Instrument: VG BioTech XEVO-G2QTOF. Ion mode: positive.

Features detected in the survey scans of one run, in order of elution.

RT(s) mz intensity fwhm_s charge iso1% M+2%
440 91.504 1.9e2 4 - - -
440 90.506 2.5e2 4 - - -
440 481.219 1.2e2 4 - - -
440 139.987 2.4e2 1 - - -
440 224.164 2.0e2 6 - - -
440 186.984 1.5e2 2 - - -
440 112.520 1.3e2 2 - - -
440 516.251 2.0e2 4 - - -
440 158.003 1.6e2 2 - - -
440 544.303 1.6e2 4 - - -
440 188.958 1.6e2 5 - - -
440 623.202 1.3e2 2 - - -
441 537.194 2.4e2 1 - - -
441 153.128 1.9e2 3 - - -
441 224.168 1.5e2 1 - - -
441 171.143 1.4e2 1 - - -
441 199.171 1.6e2 6 - - -
441 182.987 1.7e2 2 - - -
441 94.044 1.6e2 3 - - -
441 355.103 2.2e2 2 - - -
441 447.215 2.2e2 1 - - -
442 648.219 2.6e2 6 - - -
442 148.059 1.4e2 4 - - -
442 186.980 1.7e2 3 - - -
442 149.930 1.3e2 6 - - -
442 499.234 2.1e2 2 - - -
442 616.294 1.9e2 2 - - -
442 130.968 1.7e2 3 - - -
442 102.035 1.4e2 4 - - -
442 295.229 1.3e2 3 - - -
443 648.212 2.5e2 3 - - -
443 147.932 1.4e2 3 - - -
443 188.953 1.3e2 2 - - -
443 141.982 1.2e2 4 - - -
443 186.954 1.8e2 3 - - -
443 691.380 1.6e2 2 - - -
443 91.501 1.4e2 1 - - -
443 112.519 1.4e2 3 - - -
444 184.985 4.3e2 1 - - -
444 381.084 1.5e2 2 - - -
444 527.202 1.3e2 3 - - -
444 149.932 1.3e2 3 - - -
444 527.195 3.1e2 4 - - -
444 163.040 2.7e2 3 - - -
445 449.101 2.4e2 3 - - -
445 211.169 1.4e2 2 - - -
445 465.225 3.6e2 2 - - -
445 245.080 2.8e2 5 - - -
445 223.097 5.1e2 5 - - -
445 261.052 3.5e2 4 - - -
445 449.107 3.1e2 7 - - -
445 169.975 2.5e2 7 - - -
445 164.065 1.6e2 3 - - -
445 509.187 1.4e2 2 - - -
445 1119.858 1.2e2 2 - - -
445 186.951 1.2e2 4 - - -
445 906.289 1.1e2 2 - - -
446 130.049 1.3e2 3 - - -
446 223.094 3.5e2 4 - - -
446 465.230 3.5e2 3 - - -
446 253.222 1.7e2 4 - - -
447 184.987 3.1e2 13 - - -
447 1006.825 2.4e2 4 - - -
447 512.296 2.3e2 4 - - -
447 251.200 1.7e2 5 - - -
447 1120.353 1.4e2 5 - - -
447 91.505 1.3e2 2 - - -
447 1120.604 1.2e2 5 - - -
447 1120.110 2.1e2 5 - - -
447 1119.879 1.7e2 4 - - -
447 148.058 1.4e2 4 - - -
447 165.984 1.2e2 3 - - -
449 484.265 2.1e2 4 - - -
449 223.990 1.8e2 5 - - -
449 896.491 1.4e2 5 - - -
449 295.227 1.2e2 4 - - -
449 1006.813 2.5e2 4 - - -
449 450.230 2.1e2 5 - - -
450 512.307 2.9e2 4 - - -
450 806.060 1.5e2 2 - - -
450 1004.551 2.7e2 1 - - -
450 139.988 2.6e2 17 - - -
450 281.248 1.3e2 2 - - -
450 251.139 3.8e2 2 - - -
450 1004.804 2.0e2 4 - - -
450 171.140 1.4e2 4 - - -
451 387.178 3.3e2 5 - - -
451 648.203 2.3e2 5 - - -
451 235.170 4.3e2 4 - - -
451 1007.069 3.7e2 2 2 92 -
451 224.163 1.9e2 1 - - -
451 149.933 1.7e2 6 - - -
451 896.096 1.3e2 5 - - -
451 449.113 2.4e2 2 - - -
451 1004.300 1.6e2 1 - - -
451 171.151 1.3e2 2 - - -
451 1007.319 3.1e2 4 - - -
451 130.052 2.0e2 2 - - -
451 1006.554 1.5e2 2 - - -
451 805.660 1.4e2 2 - - -
